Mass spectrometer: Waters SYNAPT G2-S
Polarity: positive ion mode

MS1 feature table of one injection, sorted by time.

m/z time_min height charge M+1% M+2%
317.052 7.43 2.4e2 - - -
127.971 7.43 1.9e2 - - -
312.324 7.43 1.8e2 - - -
118.058 7.43 1.7e2 - - -
652.438 7.45 4.2e2 - - -
281.100 7.45 3.0e2 - - -
143.102 7.45 2.3e2 - - -
157.998 7.45 2.3e2 - - -
138.959 7.45 1.9e2 - - -
124.081 7.45 1.7e2 - - -
944.377 7.46 4.7e2 - - -
289.162 7.46 4.4e2 - - -
219.055 7.46 3.7e2 - - -
201.108 7.48 2.0e2 - - -
163.106 7.48 2.0e2 - - -
188.159 7.49 4.4e2 - - -
199.178 7.49 3.2e2 - - -
158.090 7.49 2.1e2 - - -
237.146 7.49 2.1e2 - - -
348.242 7.51 3.3e2 - - -
141.979 7.51 2.8e2 - - -
131.944 7.51 2.2e2 - - -
368.274 7.51 1.7e2 - - -
383.266 7.51 1.7e2 - - -
158.185 7.52 4.0e2 - - -
209.925 7.52 3.4e2 - - -
111.962 7.52 3.3e2 - - -
209.111 7.52 1.6e2 - - -
183.108 7.57 4.1e2 - - -
230.887 7.57 3.3e2 - - -
184.881 7.57 3.2e2 - - -
247.891 7.57 2.0e2 - - -
172.129 7.60 2.4e2 - - -
179.059 7.60 2.0e2 - - -
287.147 7.62 4.8e2 - - -
89.933 7.62 3.6e2 - - -
83.079 7.62 3.3e2 - - -
277.094 7.62 1.8e2 - - -
124.958 7.62 1.6e2 - - -
285.134 7.65 3.5e2 - - -
117.085 7.65 3.4e2 - - -
287.125 7.65 2.9e2 - - -
261.128 7.65 2.4e2 - - -
114.085 7.65 2.2e2 - - -
92.959 7.65 2.1e2 - - -
114.958 7.68 2.8e2 - - -
122.053 7.68 2.0e2 - - -
235.043 7.68 1.9e2 - - -
255.063 7.71 4.6e2 - - -
245.136 7.71 3.9e2 - - -
245.113 7.74 3.0e2 - - -
255.060 7.74 2.6e2 - - -
181.929 7.80 3.6e2 - - -
163.034 7.80 2.8e2 - - -
281.101 7.80 1.9e2 - - -
171.095 7.80 1.5e2 - - -
302.077 7.80 1.5e2 - - -
295.152 7.80 1.0e2 - - -
213.164 7.83 2.2e2 - - -
201.885 7.83 1.7e2 - - -
164.138 7.83 1.5e2 - - -
138.966 7.86 2.7e2 - - -
130.002 7.86 1.1e2 - - -
192.946 7.89 4.4e2 - - -
197.127 7.89 3.0e2 - - -
258.150 7.89 1.6e2 - - -
127.026 7.92 4.2e2 - - -
251.019 7.92 2.7e2 - - -
175.105 7.92 1.9e2 - - -
235.046 7.92 1.9e2 - - -
179.102 7.92 1.3e2 - - -
219.136 7.94 2.4e2 - - -
177.085 7.94 1.7e2 - - -
140.062 7.96 3.4e2 - - -
227.122 7.96 3.2e2 - - -
145.030 7.96 2.4e2 - - -
243.030 8.00 4.0e2 - - -
139.000 8.00 4.0e2 - - -
135.075 8.00 2.9e2 - - -
277.140 8.00 2.2e2 - - -
163.107 8.00 2.1e2 - - -
209.111 8.00 2.0e2 - - -
174.145 8.01 3.7e2 - - -
225.108 8.01 2.1e2 - - -
161.006 8.01 1.7e2 - - -
283.116 8.01 1.4e2 - - -
133.095 8.01 1.4e2 - - -
240.089 8.04 4.1e2 - - -
312.328 8.04 2.6e2 - - -
233.077 8.04 2.3e2 - - -
201.882 8.04 2.1e2 - - -
167.102 8.06 2.8e2 - - -
124.950 8.06 2.1e2 - - -
269.133 8.09 3.0e2 - - -
192.142 8.09 2.8e2 - - -
117.929 8.09 2.0e2 - - -
133.058 8.09 1.0e2 - - -
94.959 8.11 4.6e2 - - -
191.937 8.11 3.5e2 - - -
116.970 8.13 3.8e2 - - -
